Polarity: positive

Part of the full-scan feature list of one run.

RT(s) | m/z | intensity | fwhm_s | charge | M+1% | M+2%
1047 | 551.520 | 2.0e2 | 6 | - | - | -
1047 | 535.498 | 2.0e2 | 7 | - | - | -
1048 | 699.594 | 1.8e2 | 11 | - | - | -
1048 | 563.520 | 2.2e2 | 12 | - | - | -
1048 | 644.596 | 2.1e2 | 26 | - | - | -
1048 | 619.585 | 1.7e2 | 8 | - | - | -
1048 | 561.501 | 1.7e2 | 12 | - | - | -
1049 | 684.568 | 3.7e2 | 4 | 1 | 53 | -
1049 | 621.599 | 1.8e2 | 21 | - | - | -
1049 | 632.599 | 2.9e2 | 42 | - | - | -
1049 | 642.571 | 2.3e2 | 46 | - | - | -
1049 | 612.538 | 1.8e2 | 9 | - | - | -
1049 | 698.601 | 1.8e2 | 4 | - | - | -
1049 | 526.427 | 1.7e2 | 27 | - | - | -
1050 | 640.540 | 3.4e2 | 5 | 1 | 54 | -
1050 | 648.625 | 2.4e2 | 8 | - | - | -
1050 | 556.466 | 1.9e2 | 8 | - | - | -
1050 | 424.377 | 1.7e2 | 20 | - | - | -
1050 | 603.552 | 1.7e2 | 6 | - | - | -
1050 | 587.502 | 1.6e2 | 6 | - | - | -
1050 | 570.469 | 2.4e2 | 7 | - | - | -
1050 | 496.478 | 2.3e2 | 13 | - | - | -
1050 | 601.503 | 2.2e2 | 5 | - | - | -
1050 | 624.628 | 1.9e2 | 13 | - | - | -
1050 | 505.441 | 1.7e2 | 20 | - | - | -
1050 | 517.432 | 1.7e2 | 17 | - | - | -
1051 | 574.521 | 2.7e2 | 32 | - | - | -
1051 | 480.446 | 2.3e2 | 46 | - | - | -
1051 | 597.501 | 1.8e2 | 18 | - | - | -
1051 | 633.592 | 1.7e2 | 5 | - | - | -
1051 | 656.570 | 2.3e2 | 10 | - | - | -
1051 | 549.507 | 2.3e2 | 12 | - | - | -
1051 | 700.608 | 2.0e2 | 10 | 1 | 60 | -
1052 | 552.522 | 4.7e2 | 3 | - | - | -
1052 | 608.598 | 3.4e2 | 25 | - | - | -
1052 | 573.479 | 2.0e2 | 10 | - | - | -
1052 | 558.490 | 1.9e2 | 59 | - | - | -
1052 | 557.455 | 1.9e2 | 9 | - | - | -
1052 | 581.573 | 1.8e2 | 18 | - | - | -
1052 | 454.372 | 1.7e2 | 5 | - | - | -
1052 | 622.613 | 3.0e2 | 106 | - | - | -
1052 | 468.424 | 2.6e2 | 6 | - | - | -
1052 | 600.519 | 2.6e2 | 18 | - | - | -
1052 | 670.579 | 2.1e2 | 7 | - | - | -
1052 | 513.416 | 1.8e2 | 18 | - | - | -
1053 | 634.618 | 2.8e2 | 6 | - | - | -
1053 | 582.587 | 2.5e2 | 11 | - | - | -
1053 | 496.472 | 2.4e2 | 4 | - | - | -
1053 | 478.432 | 2.1e2 | 65 | - | - | -
1053 | 464.419 | 2.1e2 | 23 | - | - | -
1053 | 509.474 | 1.9e2 | 22 | - | - | -
1053 | 539.524 | 1.7e2 | 17 | - | - | -
1053 | 571.466 | 1.7e2 | 3 | - | - | -
1053 | 660.626 | 2.1e2 | 22 | - | - | -
1053 | 526.523 | 2.0e2 | 5 | - | - | -
1053 | 615.527 | 2.0e2 | 12 | - | - | -
1053 | 544.475 | 1.8e2 | 50 | - | - | -
1053 | 479.428 | 1.7e2 | 54 | - | - | -
1054 | 630.580 | 2.4e2 | 36 | 1 | 56 | -
1054 | 531.441 | 2.1e2 | 4 | - | - | -
1054 | 604.568 | 3.2e2 | 27 | - | - | -
1054 | 523.489 | 2.0e2 | 11 | - | - | -
1054 | 670.588 | 2.0e2 | 27 | - | - | -
1054 | 542.449 | 1.9e2 | 10 | - | - | -
1054 | 559.486 | 1.7e2 | 39 | - | - | -
1055 | 630.573 | 2.3e2 | 4 | - | - | -
1055 | 577.541 | 1.9e2 | 10 | - | - | -
1055 | 674.640 | 1.8e2 | 14 | 1 | 49 | -
1055 | 596.601 | 2.3e2 | 15 | - | - | -
1055 | 102.130 | 2.1e2 | 78 | - | - | -
1055 | 656.580 | 1.9e2 | 9 | - | - | -
1056 | 616.565 | 2.5e2 | 14 | - | - | -
1056 | 531.432 | 2.2e2 | 4 | - | - | -
1056 | 636.628 | 2.5e2 | 88 | - | - | -
1056 | 664.649 | 1.8e2 | 8 | - | - | -
1056 | 575.524 | 1.7e2 | 8 | - | - | -
1057 | 401.287 | 2.4e2 | 20 | - | - | -
1057 | 445.317 | 2.4e2 | 4 | - | - | -
1057 | 776.222 | 1.9e2 | 4 | 1 | 67 | 66
1057 | 357.263 | 1.9e2 | 37 | - | - | -
1059 | 584.495 | 2.0e2 | 28 | - | - | -
1059 | 628.559 | 1.9e2 | 14 | - | - | -
1061 | 610.606 | 2.8e2 | 4 | - | - | -
1061 | 699.501 | 2.6e2 | 5 | - | - | -
1061 | 468.423 | 2.3e2 | 3 | - | - | -
1061 | 529.429 | 2.0e2 | 27 | - | - | -
1061 | 509.467 | 2.0e2 | 7 | - | - | -
1061 | 480.443 | 2.3e2 | 8 | - | - | -
1061 | 410.355 | 2.2e2 | 41 | - | - | -
1061 | 554.559 | 2.1e2 | 7 | - | - | -
1061 | 640.556 | 1.8e2 | 6 | - | - | -
1061 | 700.514 | 1.7e2 | 5 | - | - | -
1062 | 454.396 | 2.7e2 | 7 | - | - | -
1062 | 571.474 | 1.7e2 | 9 | - | - | -
1062 | 570.477 | 2.5e2 | 14 | - | - | -
1062 | 591.549 | 2.2e2 | 16 | - | - | -
1062 | 492.446 | 2.1e2 | 12 | - | - | -
1062 | 530.457 | 1.9e2 | 31 | - | - | -
1062 | 567.550 | 1.8e2 | 7 | - | - | -
1063 | 594.584 | 3.2e2 | 9 | - | - | -
1063 | 572.481 | 3.0e2 | 6 | - | - | -
1063 | 563.521 | 2.1e2 | 11 | - | - | -
1063 | 561.506 | 1.9e2 | 19 | - | - | -
1063 | 479.426 | 1.8e2 | 6 | - | - | -
1063 | 438.395 | 1.8e2 | 10 | - | - | -
1063 | 477.410 | 1.7e2 | 13 | - | - | -
1063 | 552.538 | 3.4e2 | 14 | - | - | -
1063 | 634.613 | 3.2e2 | 69 | - | - | -
1063 | 482.441 | 2.9e2 | 7 | - | - | -
1063 | 554.552 | 2.3e2 | 16 | - | - | -
1063 | 582.583 | 2.3e2 | 5 | - | - | -
1063 | 640.571 | 1.8e2 | 6 | - | - | -
1064 | 560.509 | 2.9e2 | 45 | - | - | -
1064 | 496.470 | 2.6e2 | 9 | 1 | 49 | -
1064 | 540.541 | 2.4e2 | 6 | - | - | -
1064 | 537.507 | 2.2e2 | 45 | - | - | -
1064 | 644.594 | 2.1e2 | 14 | - | - | -
1064 | 445.328 | 2.0e2 | 5 | - | - | -
1064 | 676.653 | 1.8e2 | 10 | - | - | -
1064 | 495.458 | 1.7e2 | 12 | - | - | -
1064 | 612.532 | 1.6e2 | 5 | - | - | -
1064 | 614.523 | 2.9e2 | 6 | - | - | -
1064 | 523.488 | 2.1e2 | 9 | - | - | -
1064 | 521.468 | 2.0e2 | 6 | - | - | -
1064 | 571.479 | 1.9e2 | 4 | - | - | -
1064 | 559.484 | 1.8e2 | 8 | - | - | -
1064 | 498.398 | 1.8e2 | 49 | - | - | -
1064 | 621.603 | 1.8e2 | 15 | - | - | -
1064 | 487.384 | 1.7e2 | 30 | - | - | -
1064 | 589.536 | 1.7e2 | 7 | - | - | -
1065 | 484.382 | 2.7e2 | 5 | - | - | -
1065 | 504.446 | 2.1e2 | 57 | - | - | -
1065 | 480.448 | 2.0e2 | 6 | - | - | -
1065 | 521.476 | 2.0e2 | 52 | - | - | -
1065 | 519.455 | 2.0e2 | 26 | - | - | -
1065 | 556.461 | 1.9e2 | 13 | - | - | -
1065 | 603.543 | 1.9e2 | 11 | - | - | -
1065 | 438.389 | 1.9e2 | 5 | - | - | -
1065 | 698.609 | 1.9e2 | 19 | - | - | -
1065 | 496.476 | 2.6e2 | 8 | - | - | -
1065 | 440.363 | 2.5e2 | 8 | - | - | -
1065 | 662.641 | 2.2e2 | 75 | - | - | -
1065 | 642.574 | 2.0e2 | 13 | - | - | -
1065 | 452.411 | 2.0e2 | 51 | - | - | -
1065 | 664.658 | 1.9e2 | 6 | - | - | -
1065 | 547.489 | 1.9e2 | 54 | - | - | -
1065 | 533.473 | 1.8e2 | 19 | - | - | -
1065 | 491.427 | 1.8e2 | 43 | - | - | -
1065 | 633.598 | 1.8e2 | 16 | - | - | -
1065 | 585.492 | 1.8e2 | 5 | - | - | -
1065 | 505.445 | 1.8e2 | 5 | - | - | -
1065 | 581.569 | 1.7e2 | 3 | - | - | -
1065 | 517.438 | 1.7e2 | 6 | - | - | -
1065 | 599.515 | 1.7e2 | 11 | - | - | -
1065 | 638.644 | 1.7e2 | 9 | - | - | -
1065 | 463.398 | 1.7e2 | 26 | - | - | -
1066 | 536.508 | 3.5e2 | 9 | - | - | -
1066 | 620.600 | 3.3e2 | 92 | - | - | -
1066 | 551.522 | 2.2e2 | 21 | - | - | -
1066 | 549.504 | 2.0e2 | 8 | - | - | -
1066 | 507.459 | 2.0e2 | 21 | - | - | -
1066 | 464.414 | 1.9e2 | 7 | - | - | -
1066 | 503.426 | 1.8e2 | 7 | - | - | -
1066 | 489.405 | 1.7e2 | 8 | - | - | -
1066 | 553.539 | 1.7e2 | 7 | - | - | -
1067 | 532.479 | 2.2e2 | 4 | - | - | -
1067 | 542.440 | 2.0e2 | 19 | - | - | -
1067 | 493.443 | 1.9e2 | 34 | - | - | -
1067 | 588.539 | 2.7e2 | 7 | - | - | -
1067 | 684.596 | 2.0e2 | 12 | - | - | -
1067 | 577.537 | 2.0e2 | 3 | - | - | -
1067 | 575.515 | 1.9e2 | 10 | - | - | -
1067 | 535.490 | 1.9e2 | 3 | - | - | -
1068 | 527.843 | 2.7e2 | 5 | 1 | 44 | -
1068 | 465.412 | 2.1e2 | 24 | - | - | -
1068 | 605.564 | 2.0e2 | 3 | - | - | -
1068 | 486.820 | 4.6e2 | 4 | 1 | 39 | 98
1068 | 146.984 | 3.6e2 | 17 | - | - | -
1068 | 527.850 | 3.3e2 | 5 | - | - | -
1068 | 103.959 | 2.5e2 | 14 | - | - | -
1069 | 490.812 | 1.8e3 | 2 | 1 | 30 | -
1069 | 494.810 | 7.8e2 | 2 | - | - | -
1069 | 338.872 | 7.7e2 | 2 | - | - | -
1069 | 453.787 | 7.6e2 | 2 | - | - | -
1069 | 449.792 | 7.4e2 | 2 | - | - | -
1069 | 334.879 | 6.1e2 | 3 | - | - | -
1069 | 190.983 | 6.9e2 | 2 | - | - | -
1069 | 102.510 | 6.7e2 | 2 | - | - | -
1069 | 105.966 | 4.1e2 | 3 | - | - | -
1069 | 103.510 | 3.9e2 | 2 | - | - | -
1069 | 123.960 | 3.8e2 | 2 | - | - | -
1069 | 104.509 | 3.1e2 | 2 | - | - | -
1069 | 194.983 | 3.0e2 | 2 | - | - | -
1069 | 107.965 | 2.7e2 | 2 | - | - | -
1069 | 171.990 | 2.6e2 | 2 | - | - | -
1069 | 141.001 | 2.5e2 | 2 | - | - | -
1070 | 141.925 | 5.8e2 | 3 | - | - | -
1070 | 180.956 | 5.6e2 | 3 | - | - | -
1070 | 121.963 | 3.7e2 | 3 | - | - | -
1070 | 143.924 | 3.7e2 | 3 | - | - | -
1070 | 223.993 | 2.4e2 | 4 | - | - | -
1071 | 172.959 | 8.0e2 | 3 | - | - | -
1071 | 131.933 | 4.2e2 | 3 | - | - | -
1071 | 144.987 | 3.4e2 | 2 | - | - | -
1071 | 158.963 | 7.1e2 | 19 | - | - | -
1073 | 110.020 | 4.9e2 | 15 | - | - | -
1074 | 130.970 | 3.9e2 | 21 | - | - | -
1074 | 149.957 | 3.4e2 | 10 | 1 | 7 | 59
1074 | 154.992 | 4.9e2 | 16 | - | - | -
1074 | 287.884 | 4.1e2 | 2 | - | - | -
1075 | 299.898 | 1.8e2 | 4 | - | - | -
1076 | 295.887 | 2.1e2 | 8 | - | - | -
1076 | 128.955 | 2.6e2 | 19 | 1 | 16 | -
1076 | 139.970 | 1.7e2 | 13 | - | - | -
1077 | 141.957 | 1.0e3 | 35 | - | - | -
1078 | 111.977 | 2.0e2 | 12 | - | - | -
1079 | 113.962 | 8.6e2 | 29 | - | - | -
1079 | 287.890 | 4.8e2 | 11 | 1 | 15 | 12
1079 | 258.888 | 3.7e2 | 15 | - | - | -
1082 | 246.866 | 3.2e2 | 14 | - | - | -
